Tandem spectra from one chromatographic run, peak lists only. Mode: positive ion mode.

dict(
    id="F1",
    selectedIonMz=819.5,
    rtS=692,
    mzs=[131.1,133.1,184.1,337.3,338.3,339.3,385.3,386.3,815.7,816.7],
    intensities=[6,6,34,100,22,7,43,20,6,6]
)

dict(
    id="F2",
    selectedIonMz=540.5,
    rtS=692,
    mzs=[157.1,220.3,276.9,282.3,300.3,395.5,497.7,519.5,537.5,540.5],
    intensities=[14,14,14,78,33,17,15,26,32,100]
)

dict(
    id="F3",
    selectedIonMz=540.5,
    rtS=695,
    mzs=[121.1,220.5,270.3,282.3,284.3,300.3,301.3,519.6,537.5,540.5],
    intensities=[9,9,13,44,18,36,9,10,13,100]
)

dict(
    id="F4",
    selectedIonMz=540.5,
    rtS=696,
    mzs=[111.1,282.3,283.3,291.1,300.3,309.5,313.3,325.2,501.6,540.5],
    intensities=[11,63,10,10,56,9,10,10,10,100]
)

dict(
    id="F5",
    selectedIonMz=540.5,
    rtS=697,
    mzs=[220.2,270.3,282.3,283.3,299.3,300.3,468.8,537.5,538.5,540.5],
    intensities=[10,11,54,8,8,36,8,14,10,100]
)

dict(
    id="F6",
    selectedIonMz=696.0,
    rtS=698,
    mzs=[87.0,99.1,117.1,168.1,190.9,359.2,675.4,693.5,694.0,696.0],
    intensities=[72,23,12,12,12,12,26,26,16,100]
)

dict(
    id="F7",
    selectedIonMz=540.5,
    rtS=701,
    mzs=[88.0,281.3,282.3,283.3,300.3,461.1,519.5,538.5,540.3,540.5],
    intensities=[9,14,37,12,31,9,13,12,10,100]
)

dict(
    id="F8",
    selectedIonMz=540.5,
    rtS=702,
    mzs=[81.0,270.3,282.3,283.3,284.3,300.3,301.3,446.7,537.5,540.5],
    intensities=[8,13,20,12,14,39,12,7,9,100]
)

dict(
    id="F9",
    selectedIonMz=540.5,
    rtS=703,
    mzs=[131.1,184.1,213.6,226.2,282.3,300.3,301.3,404.7,537.5,540.5],
    intensities=[12,13,13,12,100,91,46,14,23,86]
)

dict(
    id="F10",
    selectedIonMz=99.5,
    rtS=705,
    mzs=[88.0,95.7,99.5],
    intensities=[17,22,100]
)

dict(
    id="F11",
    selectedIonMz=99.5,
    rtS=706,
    mzs=[87.0,88.0,92.9,97.0,99.5],
    intensities=[17,20,12,91,100]
)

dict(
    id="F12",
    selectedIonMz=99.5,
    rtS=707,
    mzs=[74.9,77.9,83.1,88.0,89.5,92.9,97.0,97.5,98.0,99.5],
    intensities=[5,11,10,29,12,10,35,18,8,100]
)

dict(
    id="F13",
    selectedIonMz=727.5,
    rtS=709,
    mzs=[87.0,313.3,675.4,705.0,724.8,724.9,725.0,725.1,725.5,727.5],
    intensities=[8,4,3,3,5,3,21,3,26,100]
)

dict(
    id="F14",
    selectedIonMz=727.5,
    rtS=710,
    mzs=[87.0,704.5,705.5,724.8,725.0,725.2,725.5,725.8,727.3,727.5],
    intensities=[7,3,3,4,26,6,20,4,3,100]
)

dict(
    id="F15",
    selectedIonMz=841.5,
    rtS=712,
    mzs=[117.1,184.1,286.1,313.3,337.3,439.2,457.2,505.2,508.3,841.5],
    intensities=[18,22,14,17,20,14,15,28,15,100]
)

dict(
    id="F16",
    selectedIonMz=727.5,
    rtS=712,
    mzs=[87.0,313.3,704.5,724.8,725.0,725.1,725.5,727.3,727.4,727.5],
    intensities=[6,6,6,7,33,4,20,2,4,100]
)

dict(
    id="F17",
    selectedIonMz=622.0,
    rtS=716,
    mzs=[334.2,367.3,456.0,618.5,618.9,619.4,619.5,620.4,620.4,622.0],
    intensities=[8,8,7,9,6,23,11,8,18,100]
)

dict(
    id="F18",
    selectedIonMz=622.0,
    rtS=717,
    mzs=[157.1,253.2,348.3,601.5,618.5,619.4,619.5,620.4,620.5,622.0],
    intensities=[10,8,15,13,12,17,10,20,14,100]
)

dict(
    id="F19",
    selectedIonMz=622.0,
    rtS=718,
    mzs=[253.2,348.3,414.0,600.5,618.5,619.4,619.5,620.4,620.4,622.0],
    intensities=[13,19,7,9,17,26,17,12,13,100]
)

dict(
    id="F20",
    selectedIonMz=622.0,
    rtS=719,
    mzs=[269.9,348.3,394.0,540.0,600.5,618.5,619.4,619.5,620.5,622.0],
    intensities=[8,12,9,10,9,13,23,14,8,100]
)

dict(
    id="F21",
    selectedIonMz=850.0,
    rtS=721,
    mzs=[195.0,204.1,385.3,387.3,431.9,655.9,676.0,808.0,809.0,850.0],
    intensities=[16,7,17,18,6,9,11,100,12,58]
)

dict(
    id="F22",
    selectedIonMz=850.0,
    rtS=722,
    mzs=[155.0,163.1,195.0,507.3,508.3,676.0,808.0,846.5,847.6,850.1],
    intensities=[6,6,12,7,7,18,100,11,9,26]
)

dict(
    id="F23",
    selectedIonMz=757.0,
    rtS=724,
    mzs=[81.0,87.0,184.1,733.5,754.0,754.5,755.0,756.9,757.0,757.4],
    intensities=[4,16,17,9,30,18,14,4,100,5]
)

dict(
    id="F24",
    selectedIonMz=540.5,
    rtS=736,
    mzs=[155.0,164.1,282.3,283.3,284.3,299.3,300.3,301.3,499.3,540.5],
    intensities=[12,10,67,10,16,15,34,16,50,100]
)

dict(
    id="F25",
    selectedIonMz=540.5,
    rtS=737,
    mzs=[87.0,282.3,287.2,299.3,300.3,301.3,499.3,537.5,540.4,540.5],
    intensities=[9,62,8,14,34,14,8,14,10,100]
)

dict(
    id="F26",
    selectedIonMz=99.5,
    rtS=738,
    mzs=[97.0,99.5],
    intensities=[91,100]
)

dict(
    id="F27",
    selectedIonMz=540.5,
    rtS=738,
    mzs=[83.1,133.1,157.0,282.3,284.3,300.3,499.3,500.3,537.5,540.5],
    intensities=[10,7,8,39,14,41,10,9,16,100]
)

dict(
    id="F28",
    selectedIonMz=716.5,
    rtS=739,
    mzs=[184.1,282.3,283.3,299.2,299.3,306.3,307.3,308.3,577.5,716.5],
    intensities=[7,45,6,4,5,100,21,8,6,8]
)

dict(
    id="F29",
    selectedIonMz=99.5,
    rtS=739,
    mzs=[74.9,88.0,89.5,92.9,97.0,97.5,98.0,99.5],
    intensities=[26,13,37,18,100,27,32,41]
)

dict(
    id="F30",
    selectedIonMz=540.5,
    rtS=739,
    mzs=[282.3,283.3,284.3,300.3,537.3,537.5,537.6,538.2,538.5,540.5],
    intensities=[26,14,19,21,8,13,7,9,12,100]
)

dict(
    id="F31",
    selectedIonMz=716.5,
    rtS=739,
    mzs=[117.1,184.1,280.3,282.3,283.3,299.3,306.3,307.3,313.3,714.5],
    intensities=[6,12,7,20,6,13,100,16,11,8]
)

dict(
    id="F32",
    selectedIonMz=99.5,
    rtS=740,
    mzs=[79.0,88.0,88.2,97.0,97.5,98.0,99.5,99.6],
    intensities=[14,17,18,91,22,18,100,12]
)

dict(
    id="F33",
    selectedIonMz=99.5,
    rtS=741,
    mzs=[88.0,92.9,96.0,97.0,99.5],
    intensities=[16,8,4,41,100]
)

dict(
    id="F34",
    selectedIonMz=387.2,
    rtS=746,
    mzs=[133.1,230.1,261.7,289.2,297.2,366.7,377.2,385.3,385.3,387.2],
    intensities=[14,11,13,10,14,10,11,21,18,100]
)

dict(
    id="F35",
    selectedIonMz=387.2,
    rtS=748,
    mzs=[184.1,200.0,243.0,314.2,341.2,342.2,385.2,385.3,385.3,387.2],
    intensities=[17,13,12,15,12,12,15,56,16,100]
)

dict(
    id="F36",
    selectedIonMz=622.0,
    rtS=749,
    mzs=[165.1,215.2,246.9,348.3,573.4,618.4,619.4,620.4,622.0,622.4],
    intensities=[6,7,5,5,6,8,33,16,100,8]
)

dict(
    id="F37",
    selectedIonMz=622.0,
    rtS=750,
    mzs=[247.9,303.8,330.9,478.0,618.5,619.4,620.1,620.4,620.5,622.0],
    intensities=[5,6,5,6,7,31,5,14,10,100]
)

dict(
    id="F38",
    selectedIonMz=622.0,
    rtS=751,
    mzs=[190.9,334.2,348.2,476.0,573.4,618.5,619.4,620.4,620.4,622.0],
    intensities=[9,6,7,7,7,7,32,13,6,100]
)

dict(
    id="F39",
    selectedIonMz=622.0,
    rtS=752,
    mzs=[254.3,268.3,284.8,349.3,619.4,619.5,620.4,620.4,621.9,622.0],
    intensities=[10,10,10,10,47,17,27,11,10,100]
)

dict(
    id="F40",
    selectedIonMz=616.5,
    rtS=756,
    mzs=[99.1,149.1,173.1,336.2,337.2,349.2,362.2,612.9,616.5,616.6],
    intensities=[6,9,12,8,8,7,11,8,100,17]
)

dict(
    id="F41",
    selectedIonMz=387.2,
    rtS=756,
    mzs=[80.9,162.9,225.0,238.9,328.8,341.2,385.2,385.3,385.3,387.2],
    intensities=[13,10,11,10,11,12,18,46,11,100]
)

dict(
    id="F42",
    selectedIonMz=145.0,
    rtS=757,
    mzs=[104.0,118.0,119.9,120.0,122.0,124.0,132.0,136.0,145.0,145.2],
    intensities=[8,3,7,8,100,22,15,8,69,11]
)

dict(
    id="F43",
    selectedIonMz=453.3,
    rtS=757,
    mzs=[101.1,159.0,187.0,202.0,205.0,388.8,407.2,411.3,419.2,453.3],
    intensities=[10,11,100,11,16,13,10,14,11,92]
)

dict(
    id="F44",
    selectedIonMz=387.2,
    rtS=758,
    mzs=[190.9,239.2,319.2,348.0,352.8,355.8,368.3,385.2,385.3,387.2],
    intensities=[9,9,11,9,12,18,12,10,28,100]
)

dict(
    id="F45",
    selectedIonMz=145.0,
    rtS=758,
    mzs=[103.4,111.0,118.0,118.0,119.0,120.0,122.0,124.0,137.0,145.0],
    intensities=[6,6,5,8,5,6,100,24,13,87]
)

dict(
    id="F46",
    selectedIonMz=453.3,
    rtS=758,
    mzs=[86.0,183.0,187.0,195.0,202.0,284.8,327.0,402.8,443.1,453.3],
    intensities=[7,7,85,7,7,7,7,9,9,100]
)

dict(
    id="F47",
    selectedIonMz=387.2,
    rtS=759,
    mzs=[83.1,173.1,192.0,266.9,281.1,296.2,352.8,383.1,385.3,387.2],
    intensities=[6,10,8,10,7,8,8,8,47,100]
)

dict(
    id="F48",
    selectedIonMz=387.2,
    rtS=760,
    mzs=[95.0,124.3,162.0,168.0,255.3,322.3,341.2,385.3,387.2,387.2],
    intensities=[8,8,12,9,10,13,16,52,100,14]
)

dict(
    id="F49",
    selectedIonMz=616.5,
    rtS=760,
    mzs=[149.1,204.1,307.2,337.2,516.3,530.4,613.5,616.4,616.5,616.6],
    intensities=[13,26,13,11,9,11,10,9,100,44]
)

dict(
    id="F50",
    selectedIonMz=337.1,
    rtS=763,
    mzs=[140.1,196.2,221.2,277.3,295.1,321.3,335.2,336.9,337.1,337.2],
    intensities=[10,12,12,14,12,12,12,11,100,27]
)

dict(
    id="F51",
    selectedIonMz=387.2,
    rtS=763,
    mzs=[81.0,118.0,213.1,237.0,385.2,385.3,385.3,387.0,387.2,387.3],
    intensities=[9,11,8,8,13,38,11,9,100,10]
)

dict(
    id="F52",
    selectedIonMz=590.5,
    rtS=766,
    mzs=[309.3,310.3,311.3,334.2,352.3,366.3,587.5,588.4,588.5,590.5],
    intensities=[25,100,38,35,56,23,19,16,20,87]
)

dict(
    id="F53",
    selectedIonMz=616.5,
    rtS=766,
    mzs=[87.0,149.1,216.1,362.2,530.4,613.5,616.4,616.4,616.5,616.6],
    intensities=[12,14,13,13,9,11,11,19,100,27]
)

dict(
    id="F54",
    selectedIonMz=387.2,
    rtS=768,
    mzs=[102.3,151.1,162.0,168.0,221.0,274.1,385.3,385.3,387.1,387.2],
    intensities=[15,11,16,13,14,13,68,16,20,100]
)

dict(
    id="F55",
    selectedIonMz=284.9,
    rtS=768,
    mzs=[215.9,233.9,238.9,240.9,242.3,256.9,261.9,279.9,284.8,285.3],
    intensities=[16,45,44,21,18,29,49,100,21,20]
)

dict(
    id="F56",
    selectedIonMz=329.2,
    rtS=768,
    mzs=[109.1,159.0,215.9,219.9,235.9,253.9,262.9,263.9,264.9,329.2],
    intensities=[12,13,11,12,12,19,13,22,12,100]
)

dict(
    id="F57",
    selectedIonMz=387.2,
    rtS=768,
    mzs=[80.9,150.0,247.2,312.8,341.2,385.2,385.2,385.3,387.1,387.2],
    intensities=[8,8,9,10,18,9,42,14,9,100]
)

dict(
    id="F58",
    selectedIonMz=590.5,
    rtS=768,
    mzs=[117.1,310.3,311.3,327.3,334.2,348.3,352.3,366.3,587.6,590.5],
    intensities=[17,100,17,33,25,26,38,43,22,77]
)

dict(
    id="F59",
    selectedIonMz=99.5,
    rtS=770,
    mzs=[88.0,97.0,98.0,99.5],
    intensities=[74,68,74,100]
)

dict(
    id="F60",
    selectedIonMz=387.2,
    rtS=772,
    mzs=[126.8,172.0,199.2,283.1,310.8,341.2,361.8,385.3,387.2,387.3],
    intensities=[9,8,10,9,9,34,9,43,100,10]
)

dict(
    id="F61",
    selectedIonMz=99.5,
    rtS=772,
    mzs=[88.0,97.0,99.5],
    intensities=[46,89,100]
)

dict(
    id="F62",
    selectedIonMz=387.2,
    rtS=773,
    mzs=[121.0,125.0,133.0,171.0,217.4,220.0,286.2,385.3,387.2,387.3],
    intensities=[5,6,6,8,6,7,6,28,100,7]
)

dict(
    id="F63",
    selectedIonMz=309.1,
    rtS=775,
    mzs=[80.9,101.1,236.1,240.9,270.3,302.2,302.9,309.1,309.1],
    intensities=[35,8,8,10,9,8,5,9,100]
)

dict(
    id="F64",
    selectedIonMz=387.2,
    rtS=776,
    mzs=[189.2,217.1,269.1,287.1,339.3,363.8,379.8,385.3,387.2,387.3],
    intensities=[8,9,8,9,13,8,8,26,100,9]
)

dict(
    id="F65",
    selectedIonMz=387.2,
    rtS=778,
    mzs=[80.9,209.0,226.1,339.3,340.3,341.2,344.8,353.1,385.3,387.2],
    intensities=[13,10,14,13,10,15,10,11,49,100]
)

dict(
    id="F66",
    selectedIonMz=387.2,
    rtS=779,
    mzs=[169.0,238.1,273.2,328.1,339.3,341.9,342.8,385.3,385.3,387.2],
    intensities=[6,6,8,7,10,8,7,63,12,100]
)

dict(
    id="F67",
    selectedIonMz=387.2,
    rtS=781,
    mzs=[155.1,157.0,228.9,309.3,339.3,341.2,345.8,385.3,387.2,387.2],
    intensities=[11,9,9,8,12,7,9,55,13,100]
)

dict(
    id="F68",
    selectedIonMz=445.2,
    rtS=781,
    mzs=[165.3,187.0,261.2,365.0,442.2,443.3,443.3,443.4,445.0,445.2],
    intensities=[8,8,9,11,6,16,27,9,7,100]
)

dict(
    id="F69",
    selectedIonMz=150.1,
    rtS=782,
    mzs=[80.9,91.1,92.1,132.1,135.1,150.1,150.1,150.1],
    intensities=[10,11,4,7,8,9,35,100]
)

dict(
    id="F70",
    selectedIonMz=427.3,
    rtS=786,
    mzs=[190.5,204.1,240.0,247.0,279.9,379.9,425.2,425.5,427.3,427.3],
    intensities=[13,12,10,9,11,10,12,11,11,100]
)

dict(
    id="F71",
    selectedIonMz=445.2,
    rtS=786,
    mzs=[116.0,140.0,165.2,171.0,239.0,341.2,399.2,400.2,443.3,445.2],
    intensities=[9,6,10,8,6,8,7,7,28,100]
)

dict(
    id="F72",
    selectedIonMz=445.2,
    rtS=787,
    mzs=[82.1,282.9,307.3,422.8,423.0,443.3,443.3,445.2,445.2,445.4],
    intensities=[9,8,10,9,8,16,34,9,100,8]
)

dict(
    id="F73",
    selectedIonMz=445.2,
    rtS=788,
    mzs=[87.0,213.5,244.0,309.6,328.2,341.2,399.3,414.3,443.3,445.2],
    intensities=[7,9,8,8,11,9,8,10,64,100]
)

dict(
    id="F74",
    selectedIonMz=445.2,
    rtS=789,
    mzs=[133.0,139.1,276.9,399.2,408.7,443.3,443.3,445.2,445.3,445.3],
    intensities=[8,8,8,10,9,12,25,100,13,9]
)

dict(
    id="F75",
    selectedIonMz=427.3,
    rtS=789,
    mzs=[93.0,161.5,165.1,301.9,373.3,394.8,425.2,425.2,427.2,427.3],
    intensities=[9,8,9,9,9,8,11,8,9,100]
)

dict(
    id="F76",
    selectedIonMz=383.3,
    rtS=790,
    mzs=[92.0,99.1,182.2,209.1,338.3,339.3,381.2,381.3,383.2,383.3],
    intensities=[9,12,10,10,12,13,15,12,22,100]
)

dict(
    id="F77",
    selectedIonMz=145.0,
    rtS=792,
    mzs=[85.1,118.0,122.0,123.0,124.0,132.0,136.0,144.9,144.9,145.0],
    intensities=[6,5,100,4,15,12,4,5,4,100]
)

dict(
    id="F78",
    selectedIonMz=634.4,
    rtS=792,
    mzs=[123.1,202.1,366.3,550.5,614.5,631.4,631.4,631.5,632.5,634.4],
    intensities=[7,7,6,7,7,6,12,10,26,100]
)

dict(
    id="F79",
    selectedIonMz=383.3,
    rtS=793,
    mzs=[100.1,116.0,184.2,215.1,338.3,339.4,381.3,383.2,383.3,383.3],
    intensities=[12,15,11,13,12,17,18,18,100,35]
)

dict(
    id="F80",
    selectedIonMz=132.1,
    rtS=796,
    mzs=[75.8,86.1,97.0,99.5,100.5,108.5,109.5,116.0,117.5,132.1],
    intensities=[18,63,42,17,25,44,25,20,36,100]
)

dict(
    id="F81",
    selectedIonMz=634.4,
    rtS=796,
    mzs=[173.1,175.1,186.1,233.2,273.2,330.2,348.2,631.4,632.5,634.4],
    intensities=[4,6,5,5,5,4,4,19,17,100]
)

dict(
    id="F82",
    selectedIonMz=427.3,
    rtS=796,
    mzs=[79.8,80.9,149.1,186.1,257.0,379.2,425.2,427.0,427.2,427.3],
    intensities=[13,8,8,9,11,10,8,9,10,100]
)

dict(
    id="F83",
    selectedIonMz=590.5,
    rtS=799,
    mzs=[124.0,334.2,348.3,352.3,366.3,572.5,587.5,588.4,588.6,590.5],
    intensities=[16,19,33,20,34,13,100,25,55,59]
)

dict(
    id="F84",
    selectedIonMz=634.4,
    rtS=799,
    mzs=[99.1,117.1,175.1,215.2,234.2,298.9,366.3,631.4,632.5,634.4],
    intensities=[5,5,10,5,4,5,10,9,9,100]
)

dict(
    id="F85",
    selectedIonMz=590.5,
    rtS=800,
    mzs=[334.2,348.3,352.2,366.3,572.5,587.6,588.4,588.6,590.4,590.5],
    intensities=[17,14,34,19,9,100,9,24,7,30]
)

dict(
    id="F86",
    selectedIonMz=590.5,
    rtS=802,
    mzs=[124.0,334.2,335.2,348.3,349.3,352.2,366.3,587.5,588.6,590.5],
    intensities=[14,25,16,19,18,24,36,100,43,58]
)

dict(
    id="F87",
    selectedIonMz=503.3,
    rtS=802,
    mzs=[121.1,247.0,286.8,389.2,419.0,457.3,501.3,503.1,503.3,503.3],
    intensities=[7,7,7,8,9,19,19,10,100,15]
)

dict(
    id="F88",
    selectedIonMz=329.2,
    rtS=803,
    mzs=[180.9,229.1,230.9,240.9,247.9,263.9,267.1,281.9,327.2,329.2],
    intensities=[10,10,14,15,10,28,11,14,13,100]
)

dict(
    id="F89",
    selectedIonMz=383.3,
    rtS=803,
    mzs=[123.1,184.9,185.8,208.9,216.9,314.2,381.3,383.2,383.2,383.3],
    intensities=[7,6,6,8,7,7,9,11,13,100]
)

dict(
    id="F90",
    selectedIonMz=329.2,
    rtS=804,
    mzs=[112.1,148.3,163.1,194.8,194.9,230.9,263.9,303.6,314.2,329.2],
    intensities=[14,9,9,9,9,10,20,10,9,100]
)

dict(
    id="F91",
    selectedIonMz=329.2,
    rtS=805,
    mzs=[131.0,159.0,179.1,202.8,253.9,263.9,264.2,281.9,287.0,329.2],
    intensities=[11,14,12,11,21,25,12,25,13,100]
)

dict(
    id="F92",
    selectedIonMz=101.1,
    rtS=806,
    mzs=[89.0,101.1],
    intensities=[8,100]
)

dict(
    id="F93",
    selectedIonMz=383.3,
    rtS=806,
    mzs=[83.0,87.0,105.0,137.1,219.2,355.1,381.2,381.3,383.2,383.3],
    intensities=[13,10,13,10,10,13,11,26,27,100]
)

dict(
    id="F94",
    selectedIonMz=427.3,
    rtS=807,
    mzs=[145.9,151.1,299.2,327.3,366.8,425.2,425.2,425.3,427.2,427.3],
    intensities=[6,4,6,5,5,5,6,6,6,100]
)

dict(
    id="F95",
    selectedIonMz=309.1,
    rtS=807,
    mzs=[141.0,142.0,172.4,204.5,253.2,265.1,307.2,308.9,309.1,309.2],
    intensities=[9,10,9,8,9,8,7,9,100,14]
)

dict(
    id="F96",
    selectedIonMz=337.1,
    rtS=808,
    mzs=[125.0,139.0,242.8,289.3,295.1,304.3,335.2,337.0,337.1,337.3],
    intensities=[14,8,8,12,8,11,10,10,100,19]
)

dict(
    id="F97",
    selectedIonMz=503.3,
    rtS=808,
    mzs=[83.1,199.0,205.0,241.1,418.8,457.3,501.3,503.1,503.2,503.3],
    intensities=[6,6,5,5,5,5,14,5,6,100]
)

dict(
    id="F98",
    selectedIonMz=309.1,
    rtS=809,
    mzs=[82.9,140.9,148.9,260.9,270.2,306.8,307.1,307.2,309.1,309.1],
    intensities=[14,11,15,10,11,10,10,12,23,100]
)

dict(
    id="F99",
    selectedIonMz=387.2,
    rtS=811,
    mzs=[161.1,209.1,248.1,283.2,341.2,385.2,385.3,385.3,387.2,387.2],
    intensities=[5,5,8,6,7,6,37,20,6,100]
)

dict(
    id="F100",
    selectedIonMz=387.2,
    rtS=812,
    mzs=[138.1,167.0,302.1,339.3,361.8,384.9,385.3,385.3,387.2,387.3],
    intensities=[6,6,7,6,6,8,39,13,100,13]
)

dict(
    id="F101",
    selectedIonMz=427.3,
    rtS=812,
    mzs=[122.1,159.0,211.8,272.8,278.6,281.2,379.8,425.3,427.2,427.3],
    intensities=[6,5,5,9,6,6,4,5,9,100]
)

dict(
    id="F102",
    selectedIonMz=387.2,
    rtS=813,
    mzs=[80.9,166.1,247.0,265.2,289.0,322.9,385.2,385.3,387.2,387.3],
    intensities=[13,7,6,7,6,7,7,28,100,8]
)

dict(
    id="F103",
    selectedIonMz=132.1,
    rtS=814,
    mzs=[86.1,87.1,98.0,99.5,108.5,109.5,117.5,119.7,122.0,132.1],
    intensities=[27,14,24,27,100,24,21,14,24,67]
)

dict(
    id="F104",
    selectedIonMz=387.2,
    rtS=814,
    mzs=[133.0,144.7,150.0,257.1,299.1,339.4,345.7,385.3,385.3,387.2],
    intensities=[12,8,9,7,6,6,8,26,17,100]
)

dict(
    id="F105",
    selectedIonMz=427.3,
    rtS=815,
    mzs=[91.0,152.2,177.1,213.0,233.0,261.1,380.8,402.2,427.2,427.3],
    intensities=[4,5,4,5,5,5,5,7,6,100]
)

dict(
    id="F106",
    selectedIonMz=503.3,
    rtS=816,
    mzs=[189.0,189.2,206.4,210.0,457.3,501.3,501.4,503.2,503.3,503.3],
    intensities=[7,6,9,9,16,12,8,9,100,6]
)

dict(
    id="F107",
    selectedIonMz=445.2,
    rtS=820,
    mzs=[95.1,186.9,316.7,398.0,399.2,443.3,443.3,445.2,445.2,445.3],
    intensities=[5,6,8,7,7,13,20,7,100,7]
)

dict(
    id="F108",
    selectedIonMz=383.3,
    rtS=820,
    mzs=[111.1,111.1,262.8,338.3,340.2,381.2,381.3,383.0,383.2,383.3],
    intensities=[11,9,13,14,9,14,12,10,42,100]
)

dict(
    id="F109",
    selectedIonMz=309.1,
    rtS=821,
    mzs=[95.1,138.9,165.1,190.9,206.1,249.1,262.0,309.1,309.2,309.3],
    intensities=[9,12,15,8,8,10,9,100,17,7]
)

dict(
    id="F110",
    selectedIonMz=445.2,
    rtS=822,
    mzs=[140.1,161.1,169.1,341.2,434.8,443.3,443.3,443.3,445.1,445.2],
    intensities=[8,9,6,6,7,8,11,17,8,100]
)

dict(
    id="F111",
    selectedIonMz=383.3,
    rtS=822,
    mzs=[102.4,134.0,226.2,314.0,338.3,343.6,359.0,381.3,383.2,383.3],
    intensities=[17,12,14,12,17,19,12,13,65,100]
)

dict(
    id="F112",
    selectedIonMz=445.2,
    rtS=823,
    mzs=[157.6,162.9,278.8,341.2,409.1,443.2,443.3,443.3,445.2,445.3],
    intensities=[10,7,8,9,7,18,32,41,100,22]
)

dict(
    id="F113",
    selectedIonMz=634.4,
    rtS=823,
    mzs=[173.1,178.1,216.1,217.1,324.2,347.3,415.4,631.4,632.5,634.4],
    intensities=[6,7,18,15,6,6,8,26,30,100]
)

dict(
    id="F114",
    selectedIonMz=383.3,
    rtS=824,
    mzs=[87.0,170.1,190.9,216.9,271.1,338.3,341.2,369.0,383.2,383.3],
    intensities=[7,7,5,5,6,13,10,8,23,100]
)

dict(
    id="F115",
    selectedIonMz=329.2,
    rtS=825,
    mzs=[111.1,144.2,208.9,245.9,281.9,283.2,329.1,329.2,329.2,329.2],
    intensities=[13,12,12,23,12,18,20,100,24,15]
)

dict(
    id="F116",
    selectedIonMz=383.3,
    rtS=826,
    mzs=[80.9,209.1,221.0,323.2,338.3,341.2,365.2,383.1,383.2,383.3],
    intensities=[10,9,9,13,20,20,17,10,57,100]
)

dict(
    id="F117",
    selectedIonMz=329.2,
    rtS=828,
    mzs=[107.1,159.0,241.6,252.9,263.9,281.9,286.9,287.0,327.3,329.2],
    intensities=[7,10,8,7,12,8,10,10,8,100]
)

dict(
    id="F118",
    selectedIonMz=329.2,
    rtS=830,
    mzs=[91.0,149.1,226.1,263.9,281.9,307.0,327.3,329.1,329.2,329.2],
    intensities=[13,9,9,11,12,13,9,10,100,17]
)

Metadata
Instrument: maXis
Run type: blank
Data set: CalTech murine model autism study
Tags: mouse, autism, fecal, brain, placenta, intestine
